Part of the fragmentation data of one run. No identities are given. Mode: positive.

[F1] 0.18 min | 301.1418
short (≤ 10 %): 91.9334 / 102.0919 / 106.0656 / 107.0695 / 138.0631 / 190.9024 / 254.9269 / 268.2419
tall (> 40 %): 301.1419

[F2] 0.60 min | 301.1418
short (≤ 10 %): 82.9455 / 91.9318 / 98.9760 / 102.0920 / 106.0657 / 254.9262 / 282.1379
tall (> 40 %): 301.1417

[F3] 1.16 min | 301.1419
short (≤ 10 %): 50.9188 / 51.0355 / 91.9297 / 102.0920 / 106.0657 / 116.9866 / 150.8982 / 177.1026 / 223.9430 / 231.2012 / 251.2363
tall (> 40 %): 301.1416

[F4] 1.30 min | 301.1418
short (≤ 10 %): 54.9503 / 91.9299 / 102.0920 / 106.0655
tall (> 40 %): 301.1417

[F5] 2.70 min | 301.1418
short (≤ 10 %): 59.0614 / 91.9330 / 102.0919 / 106.0655 / 275.1444 / 283.1738
tall (> 40 %): 301.1420

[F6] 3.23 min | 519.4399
short (≤ 10 %): 74.9301 / 87.9215 / 376.0240
medium (10–40 %): 59.0613 / 91.9342 / 184.0726
tall (> 40 %): 519.4391

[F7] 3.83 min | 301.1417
short (≤ 10 %): 59.0372 / 83.9034 / 91.9341 / 102.0919 / 106.0657 / 166.1350 / 236.9871
tall (> 40 %): 301.1417

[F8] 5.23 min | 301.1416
short (≤ 10 %): 72.0539 / 81.9640 / 86.0355 / 102.0922 / 106.0658 / 164.9209 / 174.9841
tall (> 40 %): 301.1416

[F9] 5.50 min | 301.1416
short (≤ 10 %): 64.0852 / 90.9770 / 91.9314 / 93.0581 / 102.0918 / 106.0655 / 116.9962 / 139.9703
tall (> 40 %): 301.1418

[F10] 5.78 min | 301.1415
short (≤ 10 %): 80.9481 / 91.9338 / 102.0922 / 106.0654 / 133.0676 / 145.9735 / 164.9190
tall (> 40 %): 301.1415

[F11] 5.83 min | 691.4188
short (≤ 10 %): 84.9298 / 85.8636 / 222.7956 / 236.1234 / 302.1449
medium (10–40 %): 91.9286 / 91.9338 / 414.2663
tall (> 40 %): 301.1415 / 413.2666

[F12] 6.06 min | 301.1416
short (≤ 10 %): 59.9704 / 91.9326 / 102.0916 / 106.0656 / 164.9205 / 179.7968 / 242.1213 / 267.8888
tall (> 40 %): 301.1416

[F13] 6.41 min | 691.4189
short (≤ 10 %): 86.1197 / 105.9913 / 105.9995 / 122.9164 / 300.6695 / 302.1414 / 368.8956 / 437.3273 / 564.9590
medium (10–40 %): 91.9326 / 414.2685
tall (> 40 %): 301.1404 / 413.2680

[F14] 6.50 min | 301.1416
short (≤ 10 %): 65.0831 / 91.9312 / 96.9699 / 102.0921 / 106.0655 / 150.0616 / 164.9208
tall (> 40 %): 301.1416

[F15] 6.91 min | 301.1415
short (≤ 10 %): 60.8883 / 62.9822 / 75.9794 / 91.9305 / 102.0921 / 106.0655 / 109.0827 / 164.9209 / 196.9789
tall (> 40 %): 301.1416

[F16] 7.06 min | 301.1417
short (≤ 10 %): 91.9301 / 102.0919 / 106.0658 / 164.9203 / 210.0516
tall (> 40 %): 301.1417

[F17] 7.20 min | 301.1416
short (≤ 10 %): 66.0800 / 74.0407 / 91.9311 / 102.0918 / 106.0657 / 160.1947 / 164.9206 / 277.3429
tall (> 40 %): 301.1418

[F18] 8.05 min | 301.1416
short (≤ 10 %): 69.9804 / 82.0089 / 91.9318 / 93.0579 / 102.0922 / 106.0656 / 164.9205
tall (> 40 %): 301.1417

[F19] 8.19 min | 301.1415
short (≤ 10 %): 80.9488 / 102.0920 / 106.0655 / 163.9240 / 164.9211
tall (> 40 %): 301.1414

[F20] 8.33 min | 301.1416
short (≤ 10 %): 59.0612 / 91.9309 / 102.0920 / 106.0655
tall (> 40 %): 301.1417

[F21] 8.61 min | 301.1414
short (≤ 10 %): 91.9295 / 102.0920 / 106.0657
tall (> 40 %): 301.1416

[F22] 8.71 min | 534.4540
short (≤ 10 %): 59.0611 / 61.0100 / 80.9487 / 92.8955 / 102.1287 / 149.8789 / 201.7816 / 258.1701 / 475.2305
medium (10–40 %): 91.9315 / 534.4585
tall (> 40 %): 88.1127

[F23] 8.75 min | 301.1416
short (≤ 10 %): 73.9695 / 91.9303 / 102.0917 / 106.0656 / 138.9263 / 164.9200 / 212.9480
tall (> 40 %): 301.1417

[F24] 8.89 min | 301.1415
short (≤ 10 %): 59.9182 / 83.0800 / 91.9280 / 91.9340 / 102.0919 / 106.0657 / 133.0997 / 164.9204 / 258.8389
tall (> 40 %): 301.1418

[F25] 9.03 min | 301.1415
short (≤ 10 %): 62.9826 / 87.0402 / 91.9330 / 102.0919 / 106.0657 / 134.9076 / 143.8738
tall (> 40 %): 301.1418

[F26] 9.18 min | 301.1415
short (≤ 10 %): 85.8631 / 91.9330 / 106.0657 / 164.9208 / 266.0151
tall (> 40 %): 301.1417

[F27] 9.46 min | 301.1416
short (≤ 10 %): 91.9324 / 102.0919 / 106.0654 / 164.9206 / 206.2515 / 220.1893 / 255.1860 / 261.7507 / 294.1332
tall (> 40 %): 301.1418

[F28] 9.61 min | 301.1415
short (≤ 10 %): 80.9482 / 84.1015 / 91.9304 / 102.0919 / 106.0657 / 114.9759 / 124.8282 / 134.8597 / 164.9205
tall (> 40 %): 301.1417

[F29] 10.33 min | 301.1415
short (≤ 10 %): 80.9485 / 91.9333 / 93.0578 / 94.9820 / 102.0919 / 106.0657 / 273.8117 / 280.1495
tall (> 40 %): 301.1418

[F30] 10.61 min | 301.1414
short (≤ 10 %): 63.9682 / 78.9040 / 91.9322 / 102.0919 / 106.0656 / 113.0587 / 116.9518 / 117.0021
tall (> 40 %): 301.1418

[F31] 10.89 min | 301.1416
short (≤ 10 %): 91.9282 / 91.9331 / 93.0582 / 102.0917 / 106.0656 / 109.9558 / 127.1347 / 164.9206 / 187.8154
tall (> 40 %): 301.1415

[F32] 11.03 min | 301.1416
short (≤ 10 %): 91.9325 / 102.0923 / 106.0655 / 164.9210 / 272.9272
tall (> 40 %): 301.1420

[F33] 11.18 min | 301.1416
short (≤ 10 %): 77.9339 / 80.9485 / 87.0015 / 91.9327 / 106.0657 / 162.8559 / 164.9200 / 192.1641 / 279.3502
tall (> 40 %): 301.1418

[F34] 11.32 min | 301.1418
short (≤ 10 %): 71.0671 / 80.9486 / 91.9297 / 102.0924 / 106.0657 / 140.9189 / 142.0870 / 164.9202 / 180.0692 / 295.0495
tall (> 40 %): 301.1418

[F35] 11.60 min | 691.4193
short (≤ 10 %): 118.0338 / 265.7969 / 456.6869
medium (10–40 %): 91.9312 / 559.1878
tall (> 40 %): 301.1406 / 413.2668

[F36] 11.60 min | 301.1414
short (≤ 10 %): 91.9301 / 105.0559 / 105.0713 / 106.0658 / 140.8557 / 206.9738 / 213.2578
tall (> 40 %): 301.1416

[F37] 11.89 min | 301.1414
short (≤ 10 %): 91.9329 / 102.0921 / 106.0655 / 159.8858 / 164.9204 / 185.9147 / 233.1203
tall (> 40 %): 301.1414

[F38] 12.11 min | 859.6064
short (≤ 10 %): 97.0050 / 320.1018 / 345.2852 / 823.9255 / 850.8309
medium (10–40 %): 91.9298 / 414.2696 / 470.3352
tall (> 40 %): 413.2672 / 469.3299

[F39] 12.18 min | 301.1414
short (≤ 10 %): 51.9337 / 56.9244 / 85.9562 / 88.9425 / 106.0656 / 168.2161 / 174.1161
tall (> 40 %): 301.1416

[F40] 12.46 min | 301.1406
short (≤ 10 %): 80.9485 / 91.9290 / 91.9353 / 106.0655
tall (> 40 %): 301.1416

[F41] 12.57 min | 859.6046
short (≤ 10 %): 91.9292 / 91.9343 / 122.1641 / 139.0618 / 184.0737 / 213.2484 / 237.8506 / 318.2400 / 842.6089
medium (10–40 %): 301.1411 / 414.2712 / 470.3341
tall (> 40 %): 413.2671 / 469.3295

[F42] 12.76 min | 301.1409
short (≤ 10 %): 79.9864 / 91.9338 / 106.0655 / 169.9900 / 232.0600
tall (> 40 %): 301.1417

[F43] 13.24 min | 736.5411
short (≤ 10 %): 68.9386 / 73.0772 / 88.0393 / 91.9347 / 175.9685 / 188.9141 / 196.1140 / 196.9963 / 495.2668 / 503.8401 / 621.4285
medium (10–40 %): 91.9298 / 184.0739
tall (> 40 %): 74.0972

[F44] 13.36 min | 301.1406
short (≤ 10 %): 59.0807 / 91.9309 / 106.0655
tall (> 40 %): 301.1416

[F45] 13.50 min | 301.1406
short (≤ 10 %): 78.8926 / 80.9486 / 81.8827 / 91.9322 / 103.9573 / 106.0658 / 256.8920
tall (> 40 %): 301.1417

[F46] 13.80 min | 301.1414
short (≤ 10 %): 59.0613 / 80.9484 / 91.9323 / 106.0658 / 120.9139 / 169.0298
tall (> 40 %): 301.1415

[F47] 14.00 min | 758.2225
medium (10–40 %): 73.0476 / 149.0452 / 184.0736 / 225.0428 / 239.0951 / 300.0630 / 344.9767 / 355.0696 / 359.0288 / 429.0901 / 503.1085
tall (> 40 %): 91.0580 / 167.0556 / 299.0622

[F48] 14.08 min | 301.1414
short (≤ 10 %): 91.9309 / 106.0658 / 195.1465 / 236.2753
tall (> 40 %): 301.1414

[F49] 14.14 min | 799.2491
short (≤ 10 %): 61.9421 / 333.0894 / 341.7359 / 371.3390
medium (10–40 %): 91.9337 / 184.0740
tall (> 40 %): 59.0613

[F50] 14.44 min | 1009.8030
short (≤ 10 %): 91.9330 / 101.9230 / 189.0161 / 301.1422 / 332.6674 / 598.3375 / 620.5303 / 726.9256 / 764.4874 / 809.7726
medium (10–40 %): 414.2712 / 619.5291
tall (> 40 %): 413.2667

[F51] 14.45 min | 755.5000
short (≤ 10 %): 60.0577 / 90.9773 / 158.9647 / 182.7993 / 184.0732 / 267.3277 / 273.2359 / 444.6763 / 650.4828
medium (10–40 %): 91.9310 / 620.5315
tall (> 40 %): 619.5286

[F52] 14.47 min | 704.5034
short (≤ 10 %): 59.0613 / 125.8567 / 361.2612
medium (10–40 %): 91.9326 / 184.0739 / 620.5349
tall (> 40 %): 107.9672 / 619.5300

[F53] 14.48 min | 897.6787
short (≤ 10 %): 67.8929 / 80.9487 / 86.0973 / 620.5306 / 753.0437
tall (> 40 %): 91.9306 / 301.1415 / 619.5304

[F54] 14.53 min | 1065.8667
short (≤ 10 %): 91.9281 / 281.0324 / 470.3319 / 674.7112
medium (10–40 %): 91.9341 / 619.5275
tall (> 40 %): 469.3292

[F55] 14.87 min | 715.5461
short (≤ 10 %): 59.0611 / 71.9484 / 71.9518 / 73.0292 / 161.8120 / 383.8488 / 458.9849 / 636.4136 / 647.4476 / 647.6688
medium (10–40 %): 90.9773 / 91.9305 / 648.5624
tall (> 40 %): 647.5592

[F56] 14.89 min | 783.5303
short (≤ 10 %): 64.9782 / 71.9516 / 86.0970 / 91.9350 / 158.9638 / 341.2388 / 372.8005 / 442.9297 / 647.4484
medium (10–40 %): 90.9775 / 91.9287 / 184.0734 / 648.5582
tall (> 40 %): 647.5587

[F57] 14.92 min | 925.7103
short (≤ 10 %): 70.9630 / 110.9707 / 894.5306
medium (10–40 %): 80.9485 / 91.9285 / 91.9344 / 648.5576
tall (> 40 %): 301.1414 / 647.5618

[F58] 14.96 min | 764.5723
short (≤ 10 %): 59.0614 / 60.0818 / 191.9006 / 225.8673 / 268.0764 / 297.0523 / 328.1547 / 394.4501 / 478.1192 / 648.5676
medium (10–40 %): 91.9302 / 140.0687 / 647.5626
tall (> 40 %): 102.1283

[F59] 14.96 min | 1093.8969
short (≤ 10 %): 80.9485 / 261.7132 / 468.2102 / 621.2811 / 648.5582 / 944.0734
medium (10–40 %): 91.9310 / 470.3327 / 647.5559
tall (> 40 %): 469.3306

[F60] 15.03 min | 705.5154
short (≤ 10 %): 59.0614 / 258.2124 / 346.2420 / 558.2239
medium (10–40 %): 91.9327 / 647.5592
tall (> 40 %): 80.9486

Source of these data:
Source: Homo sapiens
Mass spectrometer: Q-Exactive
Preparation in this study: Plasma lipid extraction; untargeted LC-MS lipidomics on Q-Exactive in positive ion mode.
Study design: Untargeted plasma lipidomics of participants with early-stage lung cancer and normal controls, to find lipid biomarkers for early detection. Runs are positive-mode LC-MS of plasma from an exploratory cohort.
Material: plasma
Clinical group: early-stage lung cancer
Method: positive mode LC-MS, Q-Exactive
Project: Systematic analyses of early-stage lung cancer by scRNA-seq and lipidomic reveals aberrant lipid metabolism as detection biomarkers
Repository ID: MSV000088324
